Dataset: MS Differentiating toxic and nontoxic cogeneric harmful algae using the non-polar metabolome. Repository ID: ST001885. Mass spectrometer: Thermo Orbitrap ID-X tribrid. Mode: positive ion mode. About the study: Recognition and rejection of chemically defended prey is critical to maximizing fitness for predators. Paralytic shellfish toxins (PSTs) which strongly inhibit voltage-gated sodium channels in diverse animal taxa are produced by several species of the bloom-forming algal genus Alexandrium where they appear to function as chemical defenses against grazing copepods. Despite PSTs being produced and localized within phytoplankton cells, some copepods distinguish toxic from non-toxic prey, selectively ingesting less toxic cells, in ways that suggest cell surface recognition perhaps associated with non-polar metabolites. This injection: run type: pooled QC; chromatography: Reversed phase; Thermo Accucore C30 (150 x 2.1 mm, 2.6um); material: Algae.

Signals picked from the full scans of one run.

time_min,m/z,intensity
2.24,914.599,5.5e5
2.25,774.552,3.9e6
2.25,482.405,3.7e6
2.25,371.101,3.2e6
2.25,680.473,2.6e6
2.25,582.207,2.3e6
2.25,868.557,2.1e6
2.25,898.604,1.9e6
2.25,298.347,1.8e6
2.25,882.609,1.8e6
2.25,821.445,1.2e6
2.25,694.489,1.1e6
2.25,537.149,1.0e6
2.25,487.361,9.5e5
2.25,794.503,6.9e5
2.25,756.457,6.6e5
2.26,816.490,3.8e6
2.26,438.379,2.6e6
2.26,443.334,1.5e6
2.26,803.434,1.4e6
2.26,892.555,1.3e6
2.26,802.547,9.4e5
2.26,892.657,6.9e5
2.26,799.485,6.7e5
2.26,765.457,6.5e5
2.26,770.542,6.3e5
2.26,584.489,5.7e5
2.27,848.631,9.8e5
2.27,554.478,7.4e5
2.28,381.420,3.7e6
2.28,394.353,2.6e6
2.28,377.326,1.9e6
2.28,669.454,9.4e5
2.28,636.447,8.8e5
2.28,786.552,7.3e5
2.28,676.500,7.3e5
2.28,284.331,7.2e5
2.28,647.441,6.8e5
2.28,454.426,6.1e5
2.28,524.467,5.6e5
2.28,784.557,5.6e5
2.29,760.578,1.7e6
2.29,804.605,1.4e6
2.29,786.537,1.0e6
2.29,625.428,8.9e5
2.29,596.525,6.1e5
2.29,783.552,6.1e5
2.29,854.555,5.6e5
2.30,818.505,3.6e6
2.30,519.408,3.4e6
2.30,1008.589,3.3e6
2.30,333.300,1.5e6
2.30,289.216,1.3e6
2.30,350.327,1.1e6
2.30,802.510,8.3e5
2.30,488.794,8.2e5
2.30,582.509,6.7e5
2.30,603.415,6.3e5
2.30,682.489,6.1e5
2.30,397.331,5.5e5
2.31,772.536,3.4e6
2.31,800.495,2.6e6
2.31,716.552,1.8e6
2.31,494.803,1.5e6
2.31,495.802,1.4e6
2.31,990.579,1.2e6
2.31,487.795,1.1e6
2.31,581.401,8.8e5
2.31,559.389,7.1e5
2.31,526.447,6.7e5
2.31,602.427,6.2e5
2.32,353.341,2.7e6
2.32,672.526,2.7e6
2.32,784.468,2.1e6
2.32,798.483,2.1e6
2.32,502.810,1.7e6
2.32,805.450,1.7e6
2.32,714.390,1.5e6
2.32,501.811,1.4e6
2.32,802.510,1.4e6
2.32,823.461,1.0e6
2.32,860.589,9.9e5
2.32,807.466,9.5e5
2.32,848.588,9.1e5
2.32,790.547,9.0e5
2.32,620.393,8.1e5
2.32,1013.544,7.0e5
2.32,427.303,1.9e6
2.32,540.387,1.7e6
2.32,1456.936,7.9e5
2.33,628.500,3.5e6
2.33,838.547,1.9e6
2.33,992.594,1.2e6
2.33,862.604,8.5e5
2.33,537.375,6.9e5
2.33,872.589,6.2e5
2.33,864.620,6.1e5
2.34,624.447,4.1e6
2.34,584.473,3.8e6
2.34,629.347,1.3e6
2.34,728.510,1.2e6
2.34,515.362,8.4e5
2.34,924.639,7.7e5
2.34,421.368,6.3e5
2.34,968.665,6.1e5
2.34,776.510,6.0e5
2.34,908.540,5.9e5
2.35,405.213,3.7e6
2.35,706.489,8.7e5
2.35,431.384,8.0e5
2.35,880.613,6.2e5
2.35,400.426,6.1e5
2.35,589.429,5.8e5
2.35,734.520,5.6e5
2.36,540.447,4.2e6
2.36,910.640,2.6e6
2.37,496.421,3.9e6
2.37,966.703,2.4e6
2.37,423.383,1.3e6
2.37,468.441,1.1e6
2.37,980.719,9.3e5
2.37,836.586,8.9e5
2.37,545.403,8.5e5
2.37,510.488,8.2e5
2.37,524.504,7.7e5
2.37,758.563,7.0e5
2.37,440.410,6.6e5
2.37,843.577,6.4e5
2.38,748.407,1.6e6
2.38,899.634,1.5e6
2.38,720.505,1.1e6
2.38,714.536,9.9e5
2.38,792.561,8.4e5
2.38,861.591,8.1e5
2.38,828.605,7.6e5
2.38,807.556,7.5e5
2.38,825.567,7.3e5
2.38,862.646,6.7e5
2.38,1239.844,6.6e5
2.38,668.473,6.2e5
2.38,748.534,6.0e5
2.39,501.376,2.0e6
2.39,844.521,1.6e6
2.39,818.620,8.1e5
2.40,452.395,3.2e6
2.40,846.573,3.1e6
2.40,457.350,3.0e6
2.40,848.588,2.2e6
2.40,864.584,1.8e6
2.40,475.376,1.3e6
2.40,670.510,1.2e6
2.40,340.394,9.5e5
2.40,453.394,9.1e5
2.40,784.578,8.4e5
2.40,411.347,6.4e5
2.40,722.520,6.0e5
2.40,519.402,5.8e5
2.40,1360.070,5.6e5
2.41,353.266,4.3e6
2.41,708.544,4.0e6
2.41,703.588,2.3e6
2.41,815.527,2.1e6
2.41,920.587,1.9e6
2.41,896.556,1.5e6
2.41,683.544,1.3e6
2.41,433.329,1.2e6
2.41,712.430,7.4e5
2.41,712.515,7.2e5
2.41,896.574,6.7e5
2.42,674.463,3.7e6
2.42,713.511,2.8e6
2.42,679.418,2.7e6
2.42,685.578,2.4e6
2.42,846.537,2.2e6
2.42,374.307,2.1e6
2.42,406.329,1.5e6
2.42,626.484,1.5e6
2.42,313.274,1.4e6
2.42,631.439,1.3e6
2.42,391.342,1.0e6
2.42,348.311,8.6e5
2.42,533.255,8.1e5
2.42,774.594,8.0e5
2.42,427.195,7.6e5
2.42,878.578,6.8e5
2.42,779.549,5.8e5
2.42,838.583,5.7e5
2.42,547.433,5.7e5
2.42,735.523,5.7e5
2.42,828.562,5.6e5
2.43,413.324,3.0e6
2.43,408.368,2.1e6
2.43,331.284,1.4e6
2.43,587.413,1.2e6
2.43,730.568,1.2e6
2.43,828.526,1.0e6
2.43,660.424,8.4e5
2.43,833.481,8.0e5
2.43,851.492,7.2e5
2.43,830.542,7.0e5
2.43,582.407,7.0e5
2.43,878.599,6.5e5
2.43,826.569,6.0e5
2.44,583.415,4.3e6
2.44,902.614,3.3e6
2.44,408.308,3.2e6
2.44,717.545,1.6e6
2.44,654.437,1.5e6
2.44,643.436,1.3e6
2.44,625.425,9.5e5
2.44,812.589,8.7e5
2.44,744.541,7.1e5
2.44,835.497,7.1e5
2.44,572.395,6.6e5
2.44,714.390,6.3e5
2.44,940.651,6.2e5
2.44,371.101,6.2e5
2.44,691.497,5.6e5
2.44,909.665,5.5e5
2.44,778.502,2.2e6
2.44,582.458,1.7e6
2.44,798.573,1.5e6
2.44,228.196,1.5e6
2.44,686.542,1.4e6
2.44,364.342,1.4e6
2.44,498.452,1.4e6
2.44,347.316,1.4e6
2.44,900.599,1.4e6
2.44,712.590,1.1e6
2.44,740.552,1.0e6
2.44,735.556,1.0e6
2.44,659.392,9.8e5
2.44,384.347,8.7e5
2.44,730.600,6.8e5
2.44,369.298,6.5e5
2.44,395.352,6.4e5
2.44,533.418,6.1e5
2.45,642.515,2.2e6
2.45,882.586,2.2e6
2.45,656.226,1.3e6
2.45,578.409,1.2e6
2.45,538.431,1.0e6
2.45,503.407,8.2e5
2.45,543.387,7.8e5
2.45,774.552,6.9e5
2.45,829.543,6.2e5
2.46,960.633,2.1e6
2.46,800.567,1.8e6
2.46,608.473,1.4e6
2.46,481.425,6.2e5
2.47,778.526,3.3e6
2.47,802.583,2.9e6
2.47,681.434,1.4e6
2.47,494.405,1.2e6
2.47,719.450,1.2e6
2.47,714.494,1.1e6
2.47,926.636,9.1e5
2.47,512.467,8.6e5
2.48,676.478,3.1e6
2.48,704.510,3.0e6
2.48,598.489,2.9e6
2.48,902.395,2.8e6
2.48,664.478,2.6e6
2.48,696.526,2.1e6
2.48,746.557,2.0e6
2.48,760.573,1.7e6
2.48,742.526,1.6e6
2.48,409.452,1.3e6
2.48,866.578,1.2e6
2.48,526.483,1.0e6
2.48,564.447,9.5e5
2.48,746.521,8.7e5
2.48,986.489,7.5e5
2.48,568.530,7.1e5
2.48,484.436,7.0e5
2.48,878.614,6.9e5
2.48,978.667,6.7e5
2.48,906.646,6.7e5
2.48,879.618,6.5e5
2.48,554.514,5.9e5
2.48,499.361,5.7e5
2.49,554.463,3.0e6
2.49,930.426,1.4e6
2.49,715.460,1.1e6
2.49,972.473,1.1e6
2.49,713.462,9.7e5
2.49,656.452,9.0e5
2.49,606.440,8.2e5
2.49,885.368,6.9e5
2.49,883.570,6.3e5
2.49,760.536,6.2e5
2.50,888.599,4.0e6
2.50,764.487,3.6e6
2.50,700.479,1.5e6
2.50,770.557,1.0e6
2.52,788.567,4.6e6
2.52,510.436,4.3e6
2.52,786.552,2.9e6
2.52,431.384,2.7e6
2.52,652.500,2.3e6
2.52,409.329,2.0e6
2.52,887.586,1.7e6
2.52,756.541,1.1e6
2.52,338.342,9.4e5
2.52,583.364,8.4e5
2.52,473.431,8.3e5
2.52,705.434,6.3e5
2.52,844.594,6.1e5
2.52,940.651,5.8e5
2.53,964.650,1.2e6
2.53,868.570,1.1e6
2.53,404.373,7.5e5
2.53,854.614,7.3e5
2.53,780.541,6.6e5
2.53,317.248,5.9e5
2.53,832.636,5.7e5
2.53,624.556,5.6e5
2.54,500.373,3.0e6
2.54,406.217,1.1e6
2.55,466.410,3.8e6
2.55,728.510,2.6e6
2.55,917.591,1.7e6
2.55,934.617,1.5e6
2.55,950.635,7.2e5
2.55,852.620,6.0e5
2.55,962.648,1.9e6
2.55,471.366,6.7e5
2.56,312.326,1.4e6
2.56,714.446,1.2e6
2.56,584.418,1.0e6
2.56,772.572,8.0e5
2.56,522.436,5.9e5
2.57,422.384,2.1e6
2.57,830.578,1.6e6
2.57,405.357,8.0e5
2.57,658.468,7.6e5
2.57,834.609,6.8e5
2.57,640.457,5.9e5
2.58,926.635,1.6e6
2.58,702.494,1.4e6
2.58,802.477,6.4e5
2.58,427.339,6.0e5
2.59,974.584,1.5e6
2.59,838.604,1.5e6
2.59,1880.026,7.4e5
2.59,728.567,6.6e5
2.59,682.468,6.0e5
2.60,776.462,2.7e6
2.60,395.388,2.2e6
2.60,1875.071,2.0e6
2.60,852.599,1.2e6
2.60,412.415,8.0e5
2.60,972.549,5.6e5
2.61,378.358,1.9e6
2.61,678.494,1.8e6
2.61,361.331,1.6e6
2.61,766.526,1.4e6
2.61,546.437,1.4e6
2.61,564.447,8.8e5
2.61,293.248,8.6e5
2.61,656.531,5.7e5
2.62,806.557,1.7e6
2.62,436.342,1.7e6
2.62,776.438,1.2e6
2.62,769.507,1.1e6
2.62,706.526,8.4e5
2.62,828.547,7.7e5
2.62,612.505,7.1e5
2.62,479.393,5.6e5
2.63,843.558,4.8e6
2.63,683.450,1.2e6
2.63,478.389,1.0e6
2.63,767.509,9.8e5
2.63,478.410,8.7e5
2.63,826.532,7.2e5
2.63,414.442,7.1e5
2.63,482.457,6.2e5
2.64,363.335,4.2e6
2.64,992.682,3.5e6
2.64,704.510,2.2e6
2.64,936.569,2.0e6
2.64,806.534,1.9e6
2.64,826.604,1.7e6
2.64,703.680,1.6e6
2.64,744.541,1.6e6
2.64,385.390,1.3e6
2.64,455.334,1.3e6
2.64,753.612,1.2e6
2.64,342.350,1.1e6
2.64,657.497,8.4e5
2.64,284.295,8.3e5
2.64,848.513,7.2e5
2.64,659.482,6.6e5
2.64,465.430,6.5e5
2.64,730.245,6.2e5
2.64,681.495,6.1e5
2.65,733.465,3.9e6
2.65,789.636,1.1e6
2.65,343.263,1.1e6
2.65,854.635,7.1e5
